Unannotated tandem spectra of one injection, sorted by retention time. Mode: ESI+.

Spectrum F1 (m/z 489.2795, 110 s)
• (183.2083 8)
• (211.0989 6)
• (255.1506 7)
• (283.2797 10)
• (297.2579 7)
• (299.1607 11)
• (301.3026 6)
• (303.1540 7)
• (319.1925 7)
• (327.1496 6)
• (329.3081 7)
• (341.1950 6)
• (357.2661 7)
• (359.2002 17)
• (369.2165 8)
• (389.1020 15)
• (391.0077 9)
• (397.2521 7)
• (401.2612 19)
• (408.3664 9)
• (412.4166 9)
• (415.3618 6)
• (425.3379 7)
• (426.3802 6)
• (429.3420 22)
• (431.2806 18)
• (443.3737 7)
• (444.2822 8)
• (445.2388 12)
• (453.2221 16)
• (454.2678 23)
• (471.2259 92)
• (472.3333 100)
• (477.9727 8)
• (480.7678 82)
• (481.7683 6)

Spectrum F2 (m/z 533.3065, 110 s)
• (169.1806 10)
• (179.1326 7)
• (255.2879 7)
• (305.1970 8)
• (327.1052 9)
• (328.3955 7)
• (343.1049 10)
• (345.1762 8)
• (347.2609 7)
• (360.1914 7)
• (361.4038 7)
• (363.2283 8)
• (375.2349 8)
• (387.2100 7)
• (401.3311 7)
• (403.3618 26)
• (405.2583 8)
• (413.1783 15)
• (419.3922 8)
• (433.2332 8)
• (435.2097 18)
• (445.3134 19)
• (456.3725 7)
• (457.4625 10)
• (459.3162 9)
• (471.2256 7)
• (473.2726 31)
• (475.2489 25)
• (487.3647 9)
• (489.3045 10)
• (497.2346 12)
• (498.3082 29)
• (515.2720 100)
• (516.3373 63)
• (522.0405 20)
• (524.9448 72)

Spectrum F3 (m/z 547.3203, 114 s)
• (123.1039 10)
• (137.1187 5)
• (267.1515 7)
• (287.2063 5)
• (343.2103 8)
• (347.2092 7)
• (357.2535 6)
• (359.1618 6)
• (361.4005 8)
• (373.2690 7)
• (417.2952 37)
• (419.4535 6)
• (427.2865 9)
• (431.1843 6)
• (433.1567 8)
• (449.2200 9)
• (459.3910 22)
• (470.3753 9)
• (471.2590 12)
• (475.2430 6)
• (484.1823 13)
• (485.4349 10)
• (486.7628 8)
• (487.4676 15)
• (488.6975 7)
• (489.3393 16)
• (494.2126 6)
• (501.4230 11)
• (502.3849 6)
• (503.4077 12)
• (511.4492 10)
• (512.2747 27)
• (528.6243 20)
• (529.3807 100)
• (530.4193 45)
• (536.3629 6)

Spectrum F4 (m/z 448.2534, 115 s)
• (97.0743 17)
• (99.0588 13)
• (101.0884 7)
• (109.0836 12)
• (111.1361 10)
• (115.1462 20)
• (123.1553 16)
• (125.0863 7)
• (127.0558 7)
• (137.1419 6)
• (141.0977 14)
• (151.1165 5)
• (155.1498 5)
• (157.0790 15)
• (165.1257 6)
• (169.0915 28)
• (171.1895 6)
• (179.1678 6)
• (181.1609 5)
• (183.2248 5)
• (187.1077 8)
• (204.1855 8)
• (215.1445 7)
• (229.0694 6)
• (318.1873 46)
• (371.2209 18)
• (381.3033 7)
• (385.2372 14)
• (388.2426 6)
• (395.0911 7)
• (397.2803 8)
• (403.3204 6)
• (413.1656 34)
• (429.6501 10)
• (430.4975 29)
• (431.2175 100)

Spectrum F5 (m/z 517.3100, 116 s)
• (195.1019 9)
• (213.1118 10)
• (255.1561 15)
• (269.1675 13)
• (271.1552 12)
• (273.2886 11)
• (300.2776 18)
• (309.0795 9)
• (311.2339 24)
• (313.0901 14)
• (327.2402 21)
• (329.1949 15)
• (343.1525 13)
• (371.2110 9)
• (373.4363 10)
• (385.1245 23)
• (387.2597 48)
• (397.2014 14)
• (401.2935 10)
• (403.2725 14)
• (413.2945 9)
• (419.1164 16)
• (429.2583 22)
• (439.9736 18)
• (441.3958 16)
• (443.3199 15)
• (454.1791 10)
• (457.2904 46)
• (459.2666 30)
• (471.5768 14)
• (473.3607 15)
• (481.3691 10)
• (482.3426 26)
• (499.2053 100)
• (500.2535 77)
• (508.5859 15)

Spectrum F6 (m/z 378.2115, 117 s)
• (99.0827 72)
• (101.0878 17)
• (111.0904 18)
• (113.1407 31)
• (115.0695 55)
• (129.1666 8)
• (132.0118 6)
• (139.1154 7)
• (142.1390 20)
• (151.1065 9)
• (157.0836 57)
• (159.2073 15)
• (169.2119 9)
• (171.1807 10)
• (181.1874 8)
• (183.2135 7)
• (191.2296 7)
• (193.0497 6)
• (248.1566 33)
• (255.3101 6)
• (257.0385 7)
• (264.9879 6)
• (287.2957 10)
• (290.3346 6)
• (311.1615 11)
• (315.2487 15)
• (318.1677 6)
• (320.2398 16)
• (327.3553 6)
• (332.2599 11)
• (342.6899 8)
• (343.3145 22)
• (359.3345 11)
• (360.2855 87)
• (361.2268 100)
• (363.3221 7)

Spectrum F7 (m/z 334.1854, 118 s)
• (95.1205 7)
• (99.0877 20)
• (101.0583 25)
• (109.1174 26)
• (113.0456 26)
• (115.1294 19)
• (123.1406 13)
• (125.1339 8)
• (129.1377 5)
• (131.0622 6)
• (139.1804 4)
• (141.0939 10)
• (149.0836 25)
• (153.0358 4)
• (154.9541 10)
• (157.0671 29)
• (167.1594 22)
• (169.1273 22)
• (171.1441 33)
• (204.1460 9)
• (215.0511 10)
• (220.1859 6)
• (243.2304 9)
• (246.2878 5)
• (249.3045 5)
• (257.2245 10)
• (259.0021 5)
• (265.2801 4)
• (274.1907 13)
• (275.1683 4)
• (276.2108 6)
• (288.1918 4)
• (290.2310 4)
• (299.2408 22)
• (316.2065 53)
• (317.1218 100)

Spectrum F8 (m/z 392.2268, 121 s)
• (97.0538 27)
• (99.1065 33)
• (109.1267 13)
• (111.1373 13)
• (113.0618 30)
• (115.1519 17)
• (121.1434 6)
• (123.1427 14)
• (125.1276 9)
• (127.1258 13)
• (139.0972 7)
• (141.0856 10)
• (149.1211 13)
• (151.1880 6)
• (153.1558 8)
• (157.1126 34)
• (167.0556 11)
• (169.1348 10)
• (171.1268 16)
• (201.1780 6)
• (245.1437 6)
• (262.2485 13)
• (279.3153 6)
• (280.1803 14)
• (304.2230 5)
• (315.2105 7)
• (325.2767 9)
• (329.2139 14)
• (332.1743 13)
• (333.2475 5)
• (341.2552 15)
• (347.2032 11)
• (357.0637 50)
• (373.4264 22)
• (374.3350 68)
• (375.1791 100)

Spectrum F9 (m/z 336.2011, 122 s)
• (97.0551 11)
• (99.0954 6)
• (109.1303 9)
• (111.1123 3)
• (123.1537 13)
• (124.0266 6)
• (137.1347 5)
• (138.1513 6)
• (139.1848 3)
• (171.2114 4)
• (176.1266 3)
• (178.1508 3)
• (189.1358 3)
• (197.1250 3)
• (203.2541 3)
• (206.2604 7)
• (218.2000 6)
• (222.1920 10)
• (248.1542 12)
• (249.0592 4)
• (260.2487 4)
• (265.0801 3)
• (266.1778 3)
• (273.1806 3)
• (276.3110 12)
• (277.1670 4)
• (278.2937 8)
• (285.0911 10)
• (290.2935 10)
• (292.3334 8)
• (294.3047 12)
• (300.2339 11)
• (301.2659 11)
• (308.1858 5)
• (318.2739 100)
• (319.2562 46)

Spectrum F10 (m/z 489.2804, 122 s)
• (269.3266 7)
• (281.3213 6)
• (283.2483 8)
• (285.0969 6)
• (299.0063 9)
• (327.3459 6)
• (329.2041 7)
• (335.1742 6)
• (339.2312 7)
• (341.2847 7)
• (347.2950 5)
• (357.2864 12)
• (359.2465 22)
• (369.2239 12)
• (373.3234 6)
• (375.2094 8)
• (401.2306 14)
• (407.2037 6)
• (412.3733 12)
• (415.4288 9)
• (417.2571 8)
• (426.2211 10)
• (427.2548 8)
• (429.0715 16)
• (431.3200 10)
• (433.3493 5)
• (444.3127 7)
• (445.3228 9)
• (453.3462 16)
• (454.4053 29)
• (461.2574 6)
• (470.1677 6)
• (471.3384 100)
• (472.3159 73)
• (478.1506 5)
• (480.8508 83)

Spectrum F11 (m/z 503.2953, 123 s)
• (123.1479 12)
• (137.0452 6)
• (141.1862 6)
• (195.1481 7)
• (251.3011 9)
• (255.2184 9)
• (259.2137 6)
• (281.0974 8)
• (299.1367 7)
• (313.0796 10)
• (330.3083 7)
• (371.3302 8)
• (373.3635 20)
• (383.1967 7)
• (387.2141 7)
• (389.4011 8)
• (391.4078 6)
• (405.1700 10)
• (414.6816 6)
• (415.3976 17)
• (427.2238 7)
• (429.3925 14)
• (439.2498 10)
• (440.3436 10)
• (442.6679 8)
• (443.3746 25)
• (445.3941 14)
• (457.3292 11)
• (458.3895 6)
• (459.3270 7)
• (467.4059 12)
• (468.4132 12)
• (484.1819 6)
• (485.3280 100)
• (486.3655 88)
• (494.6947 15)

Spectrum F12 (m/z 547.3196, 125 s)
• (123.1279 6)
• (211.1686 7)
• (245.1498 9)
• (267.1575 6)
• (287.2090 8)
• (331.1792 33)
• (343.3382 6)
• (357.2057 6)
• (359.2527 9)
• (374.2679 7)
• (387.4113 6)
• (405.3531 10)
• (415.3102 8)
• (417.3771 44)
• (419.3803 9)
• (443.4123 8)
• (447.3816 7)
• (449.2557 10)
• (459.2920 15)
• (469.0457 6)
• (470.1660 12)
• (473.3898 8)
• (483.3666 6)
• (485.4630 7)
• (487.2665 31)
• (489.3989 20)
• (501.5550 7)
• (502.5326 8)
• (503.5238 10)
• (511.5838 13)
• (512.3978 32)
• (515.4865 7)
• (528.6399 19)
• (529.3971 100)
• (530.3067 67)
• (538.6903 10)

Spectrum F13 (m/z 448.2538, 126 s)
• (97.1182 9)
• (99.0626 14)
• (101.1147 6)
• (109.0804 13)
• (111.0519 10)
• (113.0924 14)
• (115.1380 15)
• (123.1051 15)
• (125.1470 7)
• (131.0495 5)
• (135.0786 5)
• (139.0902 5)
• (157.1171 13)
• (159.0996 5)
• (165.0668 7)
• (169.1393 29)
• (171.2127 6)
• (179.1823 5)
• (183.1071 5)
• (187.0292 10)
• (204.1708 11)
• (227.0984 6)
• (229.1330 5)
• (243.0752 6)
• (318.2534 38)
• (371.1633 11)
• (381.3193 10)
• (385.3356 7)
• (388.2107 7)
• (390.3345 6)
• (397.3401 6)
• (412.4660 6)
• (413.2237 37)
• (429.4105 6)
• (430.3347 32)
• (431.1902 100)

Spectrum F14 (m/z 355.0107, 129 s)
• (109.0139 1)
• (143.0652 1)
• (159.9311 1)
• (165.0530 1)
• (223.1897 1)
• (229.1632 1)
• (237.0230 1)
• (239.0251 6)
• (241.2683 2)
• (247.1169 13)
• (249.1115 4)
• (251.1646 1)
• (265.0511 3)
• (267.0066 5)
• (277.1506 3)
• (292.9662 33)
• (294.0184 1)
• (294.9965 66)
• (296.0116 2)
• (299.1226 1)
• (308.9827 100)
• (309.7968 2)
• (311.0683 19)
• (311.7192 2)
• (319.3022 1)
• (337.0597 74)
• (338.1336 2)

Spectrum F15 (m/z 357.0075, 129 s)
• (113.1120 2)
• (127.1705 1)
• (143.0732 2)
• (169.1334 3)
• (191.0971 2)
• (229.0957 3)
• (241.0445 5)
• (247.1632 8)
• (248.3040 3)
• (251.2449 1)
• (253.0731 2)
• (257.0943 3)
• (267.1947 6)
• (267.9981 1)
• (269.1194 2)
• (272.9146 2)
• (279.2403 1)
• (285.0730 1)
• (293.9688 7)
• (295.0083 44)
• (296.0919 5)
• (296.9946 55)
• (297.9749 3)
• (310.0263 13)
• (311.0319 100)
• (312.0634 7)
• (312.9989 17)
• (338.1694 11)
• (339.0390 69)
• (340.1425 6)

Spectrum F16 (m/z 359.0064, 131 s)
• (123.0620 1)
• (141.0588 2)
• (169.0264 1)
• (190.8725 1)
• (204.9174 2)
• (229.1414 1)
• (241.0699 2)
• (242.1736 3)
• (243.0964 4)
• (246.2014 1)
• (255.0279 3)
• (267.2024 4)
• (268.0327 1)
• (269.0509 1)
• (276.9803 1)
• (295.0084 2)
• (296.1722 12)
• (297.0797 41)
• (297.9779 12)
• (299.0762 62)
• (311.0576 3)
• (312.0622 16)
• (313.0530 100)
• (314.1033 4)
• (314.9247 22)
• (323.0117 3)
• (331.1514 3)
• (339.1995 4)
• (340.0176 23)
• (341.0571 63)
• (342.1495 16)

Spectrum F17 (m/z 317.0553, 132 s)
• (109.1208 2)
• (113.1160 3)
• (123.1313 1)
• (175.2001 2)
• (185.1754 2)
• (187.9832 2)
• (189.2122 4)
• (200.1285 1)
• (203.1367 1)
• (205.2621 2)
• (211.2498 2)
• (215.1522 3)
• (219.2035 2)
• (221.1731 1)
• (227.1328 2)
• (239.2500 2)
• (240.2787 3)
• (241.0930 2)
• (243.2675 4)
• (254.1931 1)
• (255.0927 2)
• (257.1448 5)
• (259.2568 4)
• (263.1864 1)
• (271.0622 100)
• (272.1913 3)
• (273.2922 3)
• (274.1646 2)
• (275.1440 1)
• (282.2586 3)
• (289.0805 60)
• (299.0985 87)
• (300.1837 16)
• (308.7484 1)
• (311.2568 2)

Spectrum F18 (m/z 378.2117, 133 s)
• (97.1202 41)
• (99.0303 56)
• (101.1045 20)
• (113.0482 26)
• (115.0616 46)
• (123.0906 40)
• (127.1361 7)
• (131.0435 9)
• (138.1622 7)
• (139.0913 7)
• (141.0915 25)
• (142.1508 10)
• (151.1021 6)
• (153.0947 8)
• (155.1362 17)
• (157.0497 48)
• (159.1029 9)
• (169.0793 9)
• (171.1462 12)
• (227.2548 9)
• (231.2337 8)
• (248.1579 35)
• (255.1114 10)
• (290.1760 7)
• (311.2964 10)
• (315.3289 10)
• (316.3072 8)
• (318.3485 10)
• (327.1526 7)
• (332.2322 27)
• (333.0515 41)
• (336.3336 7)
• (342.2768 8)
• (343.1972 22)
• (360.2321 100)
• (361.2520 69)

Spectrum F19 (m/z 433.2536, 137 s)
• (113.0619 7)
• (121.1457 4)
• (123.1343 8)
• (139.1631 4)
• (155.0336 8)
• (169.1996 4)
• (171.1287 4)
• (221.2381 3)
• (247.2105 3)
• (255.1121 5)
• (257.1992 6)
• (285.2169 3)
• (293.2542 5)
• (303.2151 8)
• (318.1331 4)
• (321.0430 5)
• (322.9641 7)
• (333.2600 4)
• (341.3729 4)
• (345.2174 8)
• (356.3041 7)
• (370.3620 5)
• (373.1805 6)
• (375.1795 11)
• (382.3167 4)
• (387.2599 20)
• (388.2794 10)
• (389.2243 12)
• (391.3232 4)
• (397.2095 18)
• (398.3112 12)
• (401.2836 4)
• (414.3668 6)
• (415.3026 100)
• (416.2172 99)
• (433.2536 32)

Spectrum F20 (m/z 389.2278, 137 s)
• (107.0102 4)
• (123.1330 6)
• (137.1498 3)
• (165.1132 6)
• (167.1729 3)
• (175.0637 3)
• (201.1448 4)
• (217.2245 3)
• (219.1663 3)
• (235.2456 3)
• (257.2292 4)
• (263.2610 5)
• (277.1087 4)
• (279.1808 3)
• (298.3025 3)
• (301.2606 6)
• (311.2498 7)
• (312.2171 4)
• (313.2659 3)
• (329.2826 15)
• (331.2318 8)
• (335.2280 4)
• (341.3610 3)
• (343.3123 12)
• (344.1459 7)
• (345.1910 6)
• (346.0615 16)
• (347.2089 5)
• (353.1638 14)
• (354.1811 15)
• (357.3123 3)
• (360.2863 3)
• (361.4241 5)
• (370.3352 7)
• (371.2886 100)
• (372.2860 79)

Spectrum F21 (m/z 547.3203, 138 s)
• (197.0735 2)
• (221.2154 2)
• (269.1356 2)
• (285.2220 3)
• (303.2581 2)
• (315.1426 3)
• (331.1415 5)
• (341.2847 2)
• (343.2365 3)
• (357.2742 2)
• (359.3818 3)
• (373.2380 2)
• (374.2280 3)
• (403.2938 2)
• (415.3847 4)
• (416.3862 3)
• (417.2469 13)
• (429.0631 2)
• (433.3537 2)
• (441.3131 2)
• (447.2737 2)
• (459.2889 5)
• (470.4567 2)
• (483.3724 4)
• (485.3453 3)
• (487.1572 8)
• (489.2502 4)
• (501.3785 5)
• (502.4559 2)
• (503.4228 3)
• (511.2753 12)
• (512.3321 16)
• (515.2966 2)
• (528.6729 10)
• (529.3461 100)
• (530.2474 84)

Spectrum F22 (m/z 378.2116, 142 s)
• (99.0655 42)
• (111.0899 22)
• (113.1092 26)
• (115.1448 31)
• (121.1425 8)
• (123.1083 29)
• (127.0701 8)
• (129.1370 7)
• (139.1081 7)
• (141.1413 26)
• (157.0122 44)
• (159.1376 13)
• (161.1730 5)
• (169.1849 6)
• (171.2056 14)
• (199.1909 5)
• (213.2340 6)
• (231.1200 8)
• (243.2377 6)
• (248.1823 22)
• (255.2562 7)
• (271.1303 6)
• (285.1078 5)
• (301.1959 5)
• (311.3615 7)
• (314.3144 8)
• (315.1499 14)
• (332.3264 12)
• (333.3277 10)
• (334.2111 8)
• (336.2543 6)
• (342.3327 11)
• (343.2223 29)
• (359.3130 9)
• (360.2843 100)
• (361.1883 85)

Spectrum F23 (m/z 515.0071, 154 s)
• (104.9920 31)
• (186.9951 100)
• (268.9980 49)

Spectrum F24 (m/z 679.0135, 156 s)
• (104.9919 10)
• (186.9952 45)
• (268.9198 3)
• (268.9980 100)
• (350.9177 5)
• (351.0017 1)

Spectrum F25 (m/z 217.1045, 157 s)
• (105.0770 4)
• (111.0871 3)
• (134.9955 3)
• (146.1423 5)
• (147.1817 6)
• (155.1301 3)
• (157.1398 21)
• (159.2027 47)
• (171.1882 12)
• (173.1597 100)
• (175.1443 22)
• (176.0940 4)
• (188.2015 6)
• (189.1941 10)
• (199.2193 46)

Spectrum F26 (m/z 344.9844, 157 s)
• (104.9920 66)
• (180.8942 1)
• (180.9780 7)
• (262.8897 1)
• (262.9067 2)
• (262.9808 100)
• (263.0798 1)
• (271.0929 1)

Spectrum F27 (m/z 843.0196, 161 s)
• (433.0095 2)
• (513.7773 2)
• (515.0283 27)
• (596.9741 9)
• (678.0863 9)
• (679.0669 100)
• (759.5612 1)
• (761.0322 50)

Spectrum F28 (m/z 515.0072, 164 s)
• (104.9919 31)
• (186.9950 100)
• (268.9167 2)
• (268.9979 47)

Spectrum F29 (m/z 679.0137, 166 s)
• (104.9918 11)
• (128.9533 2)
• (186.9951 47)
• (268.9168 5)
• (268.9979 100)
• (350.9180 9)
• (351.0015 1)

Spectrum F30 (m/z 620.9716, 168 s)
• (293.0831 3)
• (335.2435 1)
• (351.1752 1)
• (363.1002 1)
• (374.9048 3)
• (393.2408 1)
• (407.2616 1)
• (419.1682 1)
• (421.2350 1)
• (431.1173 1)
• (433.2055 1)
• (435.2454 1)
• (451.3462 1)
• (456.9008 37)
• (457.7727 1)
• (475.3009 1)
• (490.2594 1)
• (491.3048 4)
• (507.2530 2)
• (521.2820 1)
• (523.1040 1)
• (533.3694 3)
• (537.1498 2)
• (538.3248 13)
• (538.9926 100)
• (559.3181 1)
• (560.2897 2)
• (561.2347 7)
• (562.5854 2)
• (563.2225 2)
• (577.2200 2)
• (591.3843 1)
• (603.3507 4)

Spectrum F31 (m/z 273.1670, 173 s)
• (115.1003 4)
• (132.9990 3)
• (151.1663 2)
• (161.1310 6)
• (163.2037 8)
• (165.1145 10)
• (168.1671 3)
• (169.1268 5)
• (171.1494 7)
• (173.1248 9)
• (175.2075 2)
• (177.2076 8)
• (183.2207 5)
• (189.1635 10)
• (190.1696 5)
• (191.0912 32)
• (193.1326 6)
• (199.1523 13)
• (203.1285 5)
• (205.0927 3)
• (209.2625 11)
• (210.2289 3)
• (212.2109 3)
• (213.1648 28)
• (215.2344 12)
• (217.1855 7)
• (225.0788 4)
• (227.1595 23)
• (229.0928 16)
• (230.2274 6)
• (238.2351 3)
• (241.1055 10)
• (245.0241 24)
• (253.1853 5)
• (255.2048 100)
• (256.2224 50)

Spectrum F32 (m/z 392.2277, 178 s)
• (95.1017 9)
• (97.0376 12)
• (99.0900 24)
• (101.1310 8)
• (109.0876 5)
• (111.0774 15)
• (113.1013 33)
• (115.1366 11)
• (123.0509 15)
• (127.1080 7)
• (141.1801 7)
• (149.1608 9)
• (150.0493 6)
• (153.1661 7)
• (157.1175 24)
• (169.1498 9)
• (185.1716 5)
• (227.2721 5)
• (262.2310 11)
• (277.1096 6)
• (280.1603 7)
• (295.1031 7)
• (315.2779 5)
• (317.1274 5)
• (325.1976 5)
• (329.1985 10)
• (332.1969 13)
• (333.2762 8)
• (334.3106 6)
• (341.2070 8)
• (346.3882 10)
• (347.2612 5)
• (356.2883 8)
• (357.1878 41)
• (374.2879 68)
• (375.2029 100)

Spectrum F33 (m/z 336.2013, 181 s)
• (95.0954 8)
• (97.0552 16)
• (99.0632 11)
• (101.0661 12)
• (109.1506 4)
• (111.1366 7)
• (115.1207 8)
• (123.0585 10)
• (125.1251 6)
• (127.0752 4)
• (131.0494 10)
• (139.0610 8)
• (141.1458 7)
• (169.1552 5)
• (179.1665 4)
• (180.1356 4)
• (204.1614 5)
• (218.1440 5)
• (222.0463 12)
• (236.2278 6)
• (248.2245 9)
• (260.3022 5)
• (262.2163 4)
• (264.0954 4)
• (266.2460 5)
• (276.2040 17)
• (277.1797 28)
• (278.2068 7)
• (290.2364 9)
• (291.2773 8)
• (294.2476 4)
• (300.1877 20)
• (301.2313 7)
• (317.3434 5)
• (318.2189 100)
• (319.1138 49)

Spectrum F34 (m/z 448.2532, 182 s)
• (97.0726 13)
• (99.0694 19)
• (101.0240 7)
• (109.0379 16)
• (111.1014 18)
• (113.0912 14)
• (115.0755 19)
• (121.0597 7)
• (123.0604 19)
• (125.1145 12)
• (137.0855 8)
• (139.1654 7)
• (141.1834 16)
• (155.0830 8)
• (157.0660 12)
• (169.1711 31)
• (171.1200 5)
• (181.1017 7)
• (185.2363 6)
• (187.1471 9)
• (204.1380 11)
• (229.1685 6)
• (243.0549 9)
• (301.1447 7)
• (318.1119 40)
• (359.2920 6)
• (371.2090 14)
• (381.2444 9)
• (385.1525 13)
• (388.2892 9)
• (397.1811 12)
• (403.2438 12)
• (413.1433 52)
• (429.3016 19)
• (430.4548 47)
• (431.1952 100)

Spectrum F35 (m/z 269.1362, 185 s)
• (109.1150 8)
• (111.1077 3)
• (121.1153 2)
• (123.0577 18)
• (125.0736 3)
• (127.1403 6)
• (137.1473 5)
• (139.0709 4)
• (149.1735 2)
• (151.1712 3)
• (153.0858 4)
• (155.1397 5)
• (165.1335 6)
• (167.2146 4)
• (169.0890 9)
• (171.1504 2)
• (177.1395 3)
• (179.1917 3)
• (181.1546 11)
• (183.2170 3)
• (191.1789 6)
• (195.1273 6)
• (197.1714 7)
• (205.1537 6)
• (209.1147 22)
• (211.1898 9)
• (215.2248 3)
• (223.1703 16)
• (225.2317 3)
• (227.2382 6)
• (233.1642 22)
• (237.2168 6)
• (241.2678 5)
• (250.2725 4)
• (251.1996 100)
• (252.2854 2)

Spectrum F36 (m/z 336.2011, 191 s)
• (97.1082 19)
• (101.1041 15)
• (109.1233 4)
• (111.1143 8)
• (115.0594 12)
• (123.0704 12)
• (125.1531 6)
• (131.1067 7)
• (137.0990 7)
• (141.1051 6)
• (155.1751 6)
• (157.0829 7)
• (159.1811 4)
• (164.1466 4)
• (173.0958 5)
• (192.2229 5)
• (215.1323 6)
• (220.2285 4)
• (222.2079 5)
• (231.1285 4)
• (234.2404 5)
• (247.2581 7)
• (248.1948 16)
• (274.2737 6)
• (275.2225 5)
• (276.2365 20)
• (277.1495 79)
• (285.2954 12)
• (290.2106 13)
• (291.2391 6)
• (292.2897 5)
• (300.1913 24)
• (301.2044 11)
• (308.2824 5)
• (318.2462 100)
• (319.1494 55)

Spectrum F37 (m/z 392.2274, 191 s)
• (97.0499 18)
• (99.0574 39)
• (100.9289 8)
• (109.1245 11)
• (111.0775 17)
• (113.1282 29)
• (115.0919 16)
• (121.1389 7)
• (123.0586 20)
• (125.1196 9)
• (127.1561 11)
• (137.1728 6)
• (139.1677 6)
• (141.1255 9)
• (149.1181 17)
• (150.0706 7)
• (153.1062 8)
• (157.0385 29)
• (165.1289 7)
• (167.1744 8)
• (169.2211 9)
• (171.1501 7)
• (227.2289 7)
• (261.2677 6)
• (262.1833 12)
• (280.2479 8)
• (329.2591 19)
• (332.1973 13)
• (337.1086 50)
• (341.2621 22)
• (348.3640 8)
• (356.3964 16)
• (357.1908 42)
• (373.2809 19)
• (374.3650 98)
• (375.2174 100)

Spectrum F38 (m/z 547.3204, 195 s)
• (123.1096 7)
• (195.1770 7)
• (197.1033 6)
• (251.1433 6)
• (269.1304 10)
• (271.0938 9)
• (285.2788 6)
• (287.2496 6)
• (289.1297 6)
• (303.1951 9)
• (305.1547 6)
• (311.2278 5)
• (329.1715 6)
• (357.2764 11)
• (359.1732 6)
• (415.3018 6)
• (417.2120 44)
• (433.2364 5)
• (445.2481 7)
• (449.1976 7)
• (459.1818 18)
• (470.3228 6)
• (473.2737 8)
• (483.3757 6)
• (485.4386 8)
• (487.3825 23)
• (489.2649 26)
• (501.2337 13)
• (503.3524 17)
• (511.1713 13)
• (512.3476 18)
• (515.3397 8)
• (528.4693 11)
• (529.3487 100)
• (530.3084 63)
• (538.9864 6)

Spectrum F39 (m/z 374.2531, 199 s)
• (113.0595 38)
• (146.1174 71)
• (302.2321 1)
• (374.2530 100)

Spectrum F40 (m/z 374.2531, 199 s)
• (109.1094 2)
• (111.1387 2)
• (113.0590 28)
• (123.1307 2)
• (125.0313 1)
• (128.0939 3)
• (139.1544 1)
• (146.1225 100)
• (157.0391 2)
• (169.0727 4)
• (171.1627 2)
• (185.2200 1)
• (199.2166 1)
• (211.1112 2)
• (213.1920 2)
• (229.1688 2)
• (244.2748 1)
• (255.2977 1)
• (269.1624 1)
• (297.1757 8)
• (299.2296 2)
• (302.3317 4)
• (311.2314 4)
• (321.2372 1)
• (323.0723 1)
• (328.3685 2)
• (329.3183 6)
• (339.2063 9)
• (355.3946 4)
• (356.2907 10)
• (357.2178 49)

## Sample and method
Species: Homo sapiens
Instrument: LTQ Velos ETD
Sample: clinical group: reference population, no known metabolic disease; method: LC-MS/MS lipidomics positive mode; material: blood plasma
Dataset: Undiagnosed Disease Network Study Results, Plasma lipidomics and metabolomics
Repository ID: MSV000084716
